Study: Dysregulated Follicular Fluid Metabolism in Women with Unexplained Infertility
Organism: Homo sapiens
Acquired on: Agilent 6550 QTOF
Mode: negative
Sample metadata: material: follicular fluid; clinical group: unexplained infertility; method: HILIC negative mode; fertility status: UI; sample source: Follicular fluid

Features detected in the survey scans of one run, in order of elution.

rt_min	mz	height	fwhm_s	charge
21.53	240.989	1.2e3	24	-
21.53	475.000	1.0e3	27	-
21.53	849.016	9.8e2	101	-
21.53	356.991	9.8e2	13	-
21.53	729.003	9.6e2	28	-
21.53	224.994	9.3e2	12	-
21.53	761.011	9.1e2	26	-
21.53	711.011	8.8e2	62	-
21.53	511.001	8.7e2	30	-
21.53	779.016	7.9e2	31	-
21.53	946.027	7.9e2	29	-
21.53	494.369	6.8e2	21	-
21.60	367.120	1.4e3	13	-
21.60	184.981	1.1e3	44	-
21.60	218.983	1.1e3	20	-
21.60	283.105	1.1e3	22	-
21.60	895.026	1.0e3	43	-
21.60	635.007	9.3e2	23	-
21.60	258.996	8.2e2	16	-
21.60	512.999	8.0e2	52	-
21.61	530.999	1.1e3	34	-
21.61	477.213	1.1e3	9	-
21.61	857.022	1.1e3	85	-
21.61	415.127	1.0e3	28	-
21.61	142.989	1.0e3	39	-
21.61	490.959	9.4e2	21	-
21.63	194.988	1.4e3	36	-
21.63	237.112	1.3e3	12	-
21.63	154.990	1.2e3	60	-
21.63	963.033	1.1e3	65	-
21.63	162.979	9.9e2	10	-
21.63	596.995	9.4e2	29	-
21.63	827.020	9.3e2	31	-
21.63	771.017	8.9e2	79	-
21.63	382.999	8.7e2	40	-
21.63	338.985	8.5e2	51	-
21.63	673.014	8.3e2	15	-
21.63	567.004	8.2e2	54	-
21.63	562.999	8.0e2	24	-
21.68	216.987	1.3e3	64	-
21.68	931.034	1.1e3	14	-
21.68	320.996	9.9e2	36	-
21.68	799.028	9.7e2	22	-
21.68	484.996	9.3e2	41	-
21.68	489.155	9.1e2	75	-
21.68	338.990	8.9e2	36	-
21.68	761.018	8.6e2	20	-
21.68	560.996	8.3e2	38	-
21.68	627.007	7.8e2	31	-
21.74	401.115	1.5e3	34	-
21.74	178.990	1.2e3	46	-
21.74	795.018	1.2e3	61	-
21.74	166.993	1.0e3	16	-
21.74	228.988	1.0e3	77	-
21.74	951.032	9.8e2	26	-
21.74	933.032	9.6e2	21	1
21.74	667.015	8.8e2	27	-
21.74	499.001	7.9e2	18	-
21.74	659.004	7.2e2	19	-
21.76	479.276	1.4e3	19	-
21.76	537.248	1.0e3	40	-
21.76	545.006	8.6e2	22	-
21.76	645.002	8.0e2	49	-
21.76	581.001	7.6e2	30	-
21.76	482.996	7.4e2	41	-
21.76	553.004	7.3e2	13	-
21.76	264.987	7.2e2	17	-
21.76	623.004	7.2e2	21	-
21.77	481.290	1.1e3	15	-
21.77	132.988	8.0e2	12	-
21.77	597.001	7.8e2	58	-
21.81	183.005	1.2e3	27	-
21.81	446.999	1.0e3	40	-
21.81	785.020	9.5e2	35	-
21.81	345.017	9.3e2	22	-
21.81	809.021	9.2e2	34	-
21.81	558.196	8.9e2	15	-
21.81	613.000	8.8e2	30	-
21.81	557.002	8.8e2	49	-
21.81	309.047	8.5e2	32	-
21.81	576.998	7.4e2	26	-
21.83	182.986	1.1e3	36	-
21.83	576.426	1.0e3	34	-
21.83	649.012	1.0e3	10	-
21.83	705.011	8.9e2	70	-
21.83	922.030	6.5e2	20	-
21.87	523.237	1.3e3	20	-
21.87	691.007	9.3e2	50	-
21.87	899.034	8.9e2	19	-
21.87	432.992	8.0e2	12	-
21.87	527.004	7.7e2	30	-
21.93	877.025	1.1e3	61	-
21.93	727.007	8.1e2	19	-
21.93	524.995	7.9e2	19	-
21.93	217.020	7.4e2	50	-
21.99	144.989	1.1e3	12	-
21.99	685.008	9.4e2	69	-
21.99	891.030	8.6e2	56	-
21.99	268.981	8.5e2	31	-
21.99	318.055	8.0e2	51	-
21.99	540.997	6.4e2	20	-
22.03	210.989	1.6e3	70	-
22.03	415.128	1.0e3	28	-
22.03	602.438	1.0e3	27	-
22.03	863.021	9.4e2	56	-
22.03	751.010	9.4e2	62	-
22.03	999.025	9.3e2	31	-
22.03	473.173	8.8e2	16	-
22.03	325.052	8.0e2	17	-
22.03	486.992	7.0e2	13	-
22.03	573.247	6.6e2	15	-
22.10	354.205	1.3e3	14	-
22.10	237.072	1.3e3	22	-
22.10	198.836	1.2e3	13	-
22.10	437.009	9.7e2	21	-
22.10	283.132	9.6e2	32	-
22.10	889.029	9.4e2	20	-
22.10	667.010	9.3e2	46	-
22.10	561.003	9.1e2	37	-
22.10	663.007	7.6e2	34	-
22.14	571.004	7.5e2	50	-
22.14	442.097	6.3e2	22	-
22.19	287.116	1.6e3	27	-
22.19	295.133	1.1e3	34	-
22.19	216.986	1.0e3	41	-
22.19	771.005	8.9e2	24	-
22.19	644.992	8.4e2	27	-
22.19	676.998	7.9e2	23	-
22.19	461.158	6.8e2	14	-
22.20	288.987	9.7e2	45	-
22.20	951.018	9.5e2	24	-
22.20	767.016	9.4e2	51	-
22.20	509.001	8.7e2	17	-
22.20	332.996	8.5e2	42	-
22.20	633.004	8.0e2	12	-
22.20	496.997	7.3e2	28	-
22.20	544.999	7.3e2	36	-
22.20	129.010	7.3e2	14	-
22.20	932.029	6.9e2	36	-
22.20	968.038	6.8e2	30	-
22.27	253.012	1.0e3	28	-
22.27	859.028	1.0e3	51	-
22.27	793.013	9.4e2	67	-
22.27	559.003	9.0e2	86	-
22.27	623.003	8.8e2	43	-
22.27	543.005	8.7e2	23	-
22.27	473.166	8.5e2	16	-
22.27	747.006	7.9e2	22	-
22.27	448.999	7.3e2	24	-
22.30	215.020	1.3e3	36	-
22.30	843.019	1.1e3	73	-
22.30	671.013	9.5e2	32	-
22.30	853.013	9.1e2	18	-
22.30	125.896	7.8e2	22	-
22.30	944.031	7.4e2	35	-
22.30	505.000	7.1e2	27	-
22.35	991.038	9.4e2	14	-
22.35	785.009	9.3e2	31	-
22.35	815.015	8.8e2	55	-
22.35	192.994	8.7e2	13	-
22.35	849.023	8.7e2	24	-
22.35	767.004	8.6e2	31	-
22.35	328.980	8.3e2	32	-
22.35	254.985	8.1e2	25	-
22.35	595.001	8.0e2	46	-
22.35	912.026	7.2e2	24	-
22.35	277.045	7.0e2	28	-
22.35	436.996	6.3e2	11	-
22.36	303.195	1.3e3	72	-
22.36	687.007	1.0e3	74	-
22.36	869.019	9.9e2	42	-
22.36	681.008	9.4e2	63	-
22.36	278.983	9.2e2	7	-
22.36	649.004	9.0e2	36	-
22.36	470.987	8.6e2	17	-
22.36	653.006	8.0e2	14	-
22.38	673.005	9.1e2	38	-
22.38	220.060	8.7e2	36	-
22.38	402.996	8.6e2	35	-
22.38	851.013	8.6e2	10	-
22.38	464.992	8.3e2	16	-
22.38	641.004	8.0e2	26	-
22.38	518.998	6.9e2	10	-
22.38	988.028	6.1e2	13	-
22.40	373.091	1.1e3	21	-
22.40	927.016	9.7e2	22	-
22.40	851.022	9.7e2	42	-
22.40	430.992	9.0e2	21	-
22.40	383.347	8.9e2	33	-
22.40	815.024	8.3e2	17	-
22.40	463.000	7.6e2	19	-
22.40	647.003	7.6e2	20	-
22.40	573.000	7.5e2	19	-
22.40	876.021	7.3e2	36	-
22.40	822.023	7.3e2	20	-
22.40	589.007	7.0e2	11	-
22.40	479.006	7.0e2	10	-
22.40	555.002	6.8e2	15	-
22.40	495.001	6.7e2	27	-
22.47	213.019	1.2e3	19	-
22.47	801.012	9.9e2	41	-
22.47	621.006	8.9e2	51	-
22.47	775.005	8.7e2	38	-
22.47	466.999	8.2e2	10	-
22.47	332.992	7.4e2	10	-
22.47	627.004	7.4e2	19	-
22.47	383.172	6.8e2	17	-
22.47	986.032	6.3e2	13	-
22.47	530.991	6.0e2	11	-
22.50	182.991	1.6e3	32	-
22.50	889.017	9.3e2	21	-
22.50	581.004	8.2e2	26	-
22.50	534.999	8.2e2	31	-
22.50	860.021	6.4e2	19	-
22.50	420.988	6.4e2	11	-
22.50	938.028	6.2e2	12	-
22.52	699.001	9.1e2	13	-
22.52	729.012	8.8e2	43	-
22.52	480.993	7.5e2	31	-
22.52	517.000	7.4e2	20	-
22.52	160.839	7.2e2	27	-
22.52	264.989	7.2e2	10	-
22.52	225.069	6.6e2	11	-
22.52	884.022	6.4e2	15	-
22.54	371.103	1.6e3	21	-
22.54	867.014	9.1e2	19	-
22.54	755.013	9.0e2	31	-
22.54	805.016	8.5e2	5	-
22.54	318.058	8.0e2	24	-
22.55	843.024	9.9e2	12	-
22.55	719.007	9.9e2	48	-
22.55	733.015	9.7e2	27	-
22.55	949.027	9.5e2	31	-
22.55	288.990	9.4e2	13	-
22.55	563.000	8.5e2	25	-
22.55	613.000	8.0e2	29	-
22.55	230.984	7.4e2	24	-
22.55	552.996	6.9e2	26	-
22.57	195.807	8.2e2	16	-
22.57	490.992	6.8e2	4	-
22.57	670.020	5.9e2	5	-
22.59	352.994	8.7e2	32	-
22.59	190.010	8.6e2	41	-
22.59	615.009	7.7e2	11	-
22.59	677.001	7.6e2	15	-
22.59	659.007	7.5e2	17	-
22.59	569.003	7.1e2	12	-
22.59	474.208	6.8e2	14	-
22.66	190.954	1.2e3	21	-
22.66	727.014	1.0e3	33	-
22.66	795.008	9.3e2	16	-
22.66	328.980	8.3e2	13	-
22.66	957.020	7.7e2	12	-
22.66	356.990	7.1e2	18	-
22.66	936.035	7.1e2	11	-
22.66	649.015	7.1e2	17	-
22.66	629.548	6.2e2	19	-
22.70	283.104	8.4e2	30	-
22.70	787.011	8.1e2	25	-
22.70	840.018	7.8e2	19	-
22.70	574.999	6.9e2	14	-
22.70	846.025	6.8e2	12	-
22.71	985.024	8.2e2	19	-
22.71	735.018	8.1e2	19	-
22.71	526.999	7.2e2	16	-
22.71	464.992	6.7e2	12	-
22.73	959.019	8.8e2	50	-
22.73	715.016	8.6e2	20	-
22.73	589.010	7.6e2	12	-
22.73	434.998	7.1e2	13	-
22.73	400.998	6.4e2	18	-
22.75	877.014	8.5e2	12	-
22.75	152.881	8.2e2	12	-
22.75	767.020	8.1e2	10	-
22.75	653.014	8.1e2	13	-
22.75	384.137	7.5e2	17	-
22.75	631.005	7.3e2	61	-
22.75	808.025	6.6e2	14	-
22.75	488.161	6.6e2	19	-
22.75	906.022	6.1e2	11	-
22.79	844.023	6.1e2	12	-
22.86	154.992	7.6e2	12	-
22.86	482.994	7.2e2	19	-
22.86	958.031	6.6e2	13	-
22.88	577.005	8.9e2	25	-
22.88	743.008	8.5e2	24	-
22.88	278.984	8.5e2	22	-
22.88	596.994	8.4e2	20	-
22.88	660.995	7.1e2	10	-
22.88	908.028	6.3e2	12	-
22.89	989.019	8.5e2	11	-
22.89	414.995	7.8e2	12	-
22.89	989.069	7.7e2	11	-
22.89	812.019	6.4e2	13	-
22.91	729.015	8.6e2	4	-
22.91	984.029	6.7e2	20	-
